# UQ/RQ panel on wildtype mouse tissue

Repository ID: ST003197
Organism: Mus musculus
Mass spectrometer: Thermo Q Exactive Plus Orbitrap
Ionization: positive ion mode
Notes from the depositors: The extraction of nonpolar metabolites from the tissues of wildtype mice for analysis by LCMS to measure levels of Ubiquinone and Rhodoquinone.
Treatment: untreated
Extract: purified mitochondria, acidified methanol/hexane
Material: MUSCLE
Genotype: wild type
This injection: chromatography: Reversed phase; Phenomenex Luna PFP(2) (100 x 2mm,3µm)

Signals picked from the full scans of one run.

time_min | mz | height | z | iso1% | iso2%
4.58 | 723.492 | 5.8e4 | - | - | -
4.58 | 753.526 | 5.6e4 | - | - | -
4.59 | 661.433 | 2.1e5 | 1 | 51 | -
4.59 | 604.547 | 1.2e5 | 1 | 56 | -
4.59 | 764.675 | 9.7e4 | - | - | -
4.59 | 746.553 | 7.1e4 | - | - | -
4.60 | 647.460 | 5.4e6 | 1 | 47 | 11
4.60 | 692.517 | 8.0e5 | 1 | 51 | -
4.60 | 720.538 | 2.9e5 | - | - | -
4.60 | 669.439 | 2.1e5 | - | - | -
4.60 | 961.802 | 1.8e5 | 1 | 52 | -
4.60 | 685.405 | 1.7e5 | - | - | -
4.60 | 715.485 | 7.5e4 | - | - | -
4.60 | 735.524 | 7.0e4 | - | - | -
4.60 | 908.752 | 5.8e4 | - | - | -
4.61 | 817.583 | 1.6e5 | 1 | 54 | -
4.61 | 939.834 | 1.5e5 | 1 | 63 | -
4.61 | 960.776 | 1.4e5 | - | - | -
4.61 | 662.599 | 1.3e5 | - | - | -
4.61 | 611.460 | 1.2e5 | 1 | 22 | -
4.61 | 785.603 | 9.9e4 | - | - | -
4.61 | 780.643 | 9.6e4 | 1 | 53 | -
4.61 | 843.583 | 9.3e4 | - | - | -
4.61 | 840.662 | 7.6e4 | - | - | -
4.61 | 688.606 | 5.6e4 | 1 | 54 | -
4.62 | 768.467 | 1.6e5 | - | - | -
4.62 | 769.476 | 1.3e5 | 1 | 48 | -
4.62 | 742.466 | 8.8e4 | - | - | -
4.63 | 863.618 | 1.2e5 | - | - | -
4.63 | 822.714 | 8.7e4 | 1 | 52 | -
4.63 | 859.685 | 8.4e4 | - | - | -
4.63 | 816.636 | 5.5e4 | - | - | -
4.64 | 850.675 | 1.8e5 | 1 | 56 | -
4.64 | 916.747 | 1.6e5 | 1 | 60 | 41
4.64 | 649.434 | 1.1e5 | - | - | -
4.64 | 612.616 | 1.0e5 | - | - | -
4.64 | 800.632 | 9.2e4 | - | - | -
4.64 | 636.559 | 8.5e4 | - | - | -
4.64 | 634.452 | 7.9e4 | - | - | -
4.65 | 861.624 | 8.6e4 | - | - | -
4.65 | 934.760 | 7.5e4 | - | - | -
4.65 | 925.266 | 7.0e4 | - | - | -
4.65 | 926.272 | 7.0e4 | - | - | -
4.65 | 766.534 | 5.6e4 | - | - | -
4.66 | 618.566 | 1.8e5 | - | - | -
4.66 | 906.711 | 1.1e5 | - | - | -
4.66 | 872.716 | 9.8e4 | - | - | -
4.66 | 689.506 | 7.1e4 | 1 | 59 | -
4.67 | 623.386 | 8.8e5 | 1 | 42 | 11
4.67 | 762.555 | 6.3e5 | - | - | -
4.67 | 625.476 | 2.7e5 | 1 | 49 | -
4.67 | 752.528 | 2.7e5 | 1 | 25 | -
4.67 | 828.695 | 1.9e5 | 1 | 60 | -
4.67 | 724.507 | 1.8e5 | - | - | -
4.67 | 725.499 | 8.7e4 | - | - | -
4.67 | 977.761 | 8.1e4 | - | - | -
4.67 | 811.348 | 6.7e4 | 3 | 178 | -
4.68 | 807.404 | 3.1e5 | - | - | -
4.68 | 810.685 | 2.1e5 | 1 | 57 | -
4.68 | 797.378 | 1.9e5 | - | - | -
4.68 | 798.369 | 1.6e5 | 1 | 70 | -
4.68 | 676.611 | 7.8e4 | - | - | -
4.68 | 817.464 | 7.3e4 | - | - | -
4.70 | 663.454 | 1.8e8 | 1 | 46 | 11
4.70 | 680.479 | 4.3e7 | 1 | 47 | 12
4.70 | 708.510 | 1.4e7 | 1 | 49 | 13
4.70 | 685.434 | 9.6e6 | 1 | 44 | 10
4.70 | 736.542 | 7.7e6 | 1 | 51 | 13
4.70 | 607.391 | 6.5e6 | 1 | 41 | 9
4.70 | 726.461 | 2.0e6 | 1 | 49 | 14
4.70 | 663.688 | 1.2e6 | 1 | 46 | -
4.70 | 663.220 | 1.2e6 | 1 | 46 | -
4.70 | 792.603 | 8.0e5 | 1 | 67 | -
4.70 | 836.569 | 4.2e5 | 1 | 66 | -
4.70 | 663.756 | 4.1e5 | 1 | 46 | -
4.70 | 763.559 | 4.0e5 | - | - | -
4.70 | 663.153 | 3.7e5 | 1 | 50 | -
4.70 | 764.566 | 3.2e5 | - | - | -
4.70 | 732.458 | 3.2e5 | - | - | -
4.70 | 722.517 | 3.2e5 | 1 | 54 | -
4.70 | 680.724 | 2.4e5 | 1 | 59 | -
4.70 | 663.822 | 2.1e5 | 3 | 86 | -
4.70 | 892.692 | 2.0e5 | - | - | -
4.70 | 729.415 | 1.9e5 | - | - | -
4.70 | 663.087 | 1.7e5 | - | - | -
4.70 | 664.021 | 1.7e5 | 1 | 41 | -
4.70 | 774.560 | 1.3e5 | - | - | -
4.70 | 796.374 | 1.2e5 | - | - | -
4.70 | 681.241 | 1.2e5 | - | - | -
4.70 | 721.503 | 1.1e5 | - | - | -
4.70 | 681.287 | 1.0e5 | - | - | -
4.70 | 691.420 | 1.0e5 | - | - | -
4.70 | 776.560 | 1.0e5 | - | - | -
4.70 | 664.823 | 1.0e5 | - | - | -
4.70 | 662.955 | 9.1e4 | - | - | -
4.70 | 613.610 | 6.8e4 | - | - | -
4.70 | 606.391 | 6.6e4 | - | - | -
4.71 | 701.408 | 7.6e6 | 1 | 44 | 18
4.71 | 750.521 | 1.5e6 | 1 | 46 | -
4.71 | 732.940 | 5.4e5 | 2 | 83 | -
4.71 | 806.403 | 2.5e5 | - | - | -
4.71 | 975.769 | 2.5e5 | 1 | 72 | 29
4.71 | 808.404 | 2.1e5 | - | - | -
4.71 | 752.950 | 1.3e5 | - | - | -
4.71 | 773.441 | 1.1e5 | - | - | -
4.71 | 766.378 | 1.1e5 | 1 | 61 | -
4.71 | 681.677 | 9.8e4 | - | - | -
4.71 | 708.767 | 8.5e4 | - | - | -
4.71 | 633.414 | 8.5e4 | - | - | -
4.71 | 765.379 | 7.5e4 | - | - | -
4.71 | 788.622 | 6.7e4 | - | - | -
4.71 | 841.662 | 6.4e4 | 1 | 75 | -
4.71 | 841.510 | 5.6e4 | - | - | -
4.72 | 812.698 | 4.8e5 | 1 | 58 | -
4.72 | 834.686 | 2.6e5 | - | - | -
4.72 | 850.660 | 1.2e5 | 1 | 70 | -
4.72 | 706.498 | 1.1e5 | - | - | -
4.72 | 753.953 | 1.1e5 | - | - | -
4.72 | 614.625 | 9.8e4 | - | - | -
4.72 | 820.582 | 8.9e4 | - | - | -
4.72 | 800.370 | 6.5e4 | - | - | -
4.72 | 850.378 | 5.9e4 | - | - | -
4.73 | 814.635 | 1.9e5 | 1 | 55 | -
4.73 | 819.589 | 1.2e5 | - | - | -
4.73 | 734.651 | 7.3e4 | - | - | -
4.73 | 766.536 | 7.0e4 | - | - | -
4.73 | 845.628 | 6.7e4 | - | - | -
4.74 | 775.558 | 9.6e4 | - | - | -
4.74 | 796.542 | 5.8e4 | - | - | -
4.75 | 731.490 | 6.1e5 | 1 | 49 | -
4.75 | 833.596 | 2.2e5 | - | - | -
4.75 | 632.576 | 2.0e5 | 1 | 54 | -
4.75 | 647.458 | 1.4e5 | - | - | -
4.75 | 648.460 | 1.0e5 | - | - | -
4.75 | 893.703 | 9.6e4 | - | - | -
4.75 | 934.733 | 8.7e4 | - | - | -
4.75 | 861.626 | 8.6e4 | - | - | -
4.75 | 614.631 | 8.0e4 | - | - | -
4.75 | 921.735 | 7.4e4 | - | - | -
4.75 | 753.521 | 7.4e4 | - | - | -
4.75 | 976.563 | 6.7e4 | - | - | -
4.75 | 707.501 | 6.4e4 | - | - | -
4.75 | 858.667 | 6.2e4 | - | - | -
4.75 | 978.774 | 5.6e4 | - | - | -
4.76 | 835.699 | 1.2e5 | - | - | -
4.76 | 613.472 | 1.1e5 | - | - | -
4.76 | 658.610 | 8.6e4 | - | - | -
4.76 | 600.556 | 8.2e4 | - | - | -
4.76 | 787.605 | 8.1e4 | - | - | -
4.76 | 782.656 | 7.1e4 | - | - | -
4.77 | 761.586 | 2.3e5 | - | - | -
4.77 | 756.637 | 1.9e5 | 1 | 59 | -
4.77 | 690.627 | 1.5e5 | 1 | 46 | -
4.77 | 784.668 | 9.2e4 | 1 | 78 | -
4.78 | 892.731 | 1.2e5 | - | - | -
4.78 | 952.768 | 7.5e4 | - | - | -
4.78 | 730.577 | 5.5e4 | - | - | -
4.79 | 625.476 | 1.8e5 | 1 | 50 | -
4.79 | 910.773 | 1.1e5 | - | - | -
4.79 | 748.678 | 1.1e5 | - | - | -
4.79 | 643.521 | 6.7e4 | - | - | -
4.79 | 791.540 | 6.0e4 | - | - | -
4.79 | 802.658 | 6.0e4 | 1 | 53 | -
4.79 | 926.748 | 5.5e4 | - | - | -
4.80 | 677.469 | 2.2e5 | 1 | 67 | -
4.80 | 936.782 | 1.8e5 | 1 | 62 | -
4.80 | 828.666 | 1.5e5 | 1 | 74 | -
4.80 | 941.739 | 1.5e5 | 1 | 68 | 44
4.80 | 962.801 | 1.2e5 | 1 | 58 | -
4.80 | 915.725 | 9.6e4 | 1 | 72 | 50
4.80 | 836.715 | 8.5e4 | - | - | -
4.80 | 615.580 | 8.1e4 | 1 | 52 | -
4.80 | 967.760 | 8.0e4 | 1 | 91 | -
4.80 | 907.711 | 7.9e4 | - | - | -
4.80 | 850.689 | 7.2e4 | - | - | -
4.80 | 855.685 | 6.0e4 | 1 | 79 | 76
4.80 | 933.712 | 5.7e4 | - | - | -
4.80 | 868.701 | 5.5e4 | - | - | -
4.81 | 694.495 | 1.4e5 | 1 | 46 | -
4.81 | 628.602 | 1.1e5 | 1 | 40 | -
4.81 | 705.499 | 7.6e4 | - | - | -
4.81 | 915.716 | 6.6e4 | - | - | -
4.81 | 668.609 | 5.9e4 | - | - | -
4.83 | 646.607 | 3.3e5 | 1 | 44 | 17
4.83 | 700.553 | 1.1e5 | 1 | 28 | -
4.83 | 614.574 | 7.8e4 | - | - | -
4.83 | 672.517 | 6.1e4 | 1 | 38 | 25
4.83 | 848.742 | 5.8e4 | 1 | 62 | -
4.83 | 679.464 | 5.8e4 | - | - | -
4.84 | 627.490 | 3.8e5 | 1 | 54 | 17
4.84 | 653.505 | 1.4e5 | 1 | 51 | 12
4.84 | 738.640 | 1.0e5 | 1 | 69 | 49
4.84 | 860.685 | 7.7e4 | - | - | -
4.84 | 644.504 | 7.7e4 | 1 | 36 | -
4.85 | 836.553 | 9.3e4 | 1 | 67 | -
4.85 | 842.677 | 9.1e4 | 1 | 73 | -
4.85 | 814.716 | 7.8e4 | - | - | -
4.85 | 847.623 | 6.8e4 | - | - | -
4.85 | 717.552 | 5.7e4 | 1 | 37 | -
4.86 | 790.658 | 3.0e5 | 1 | 53 | -
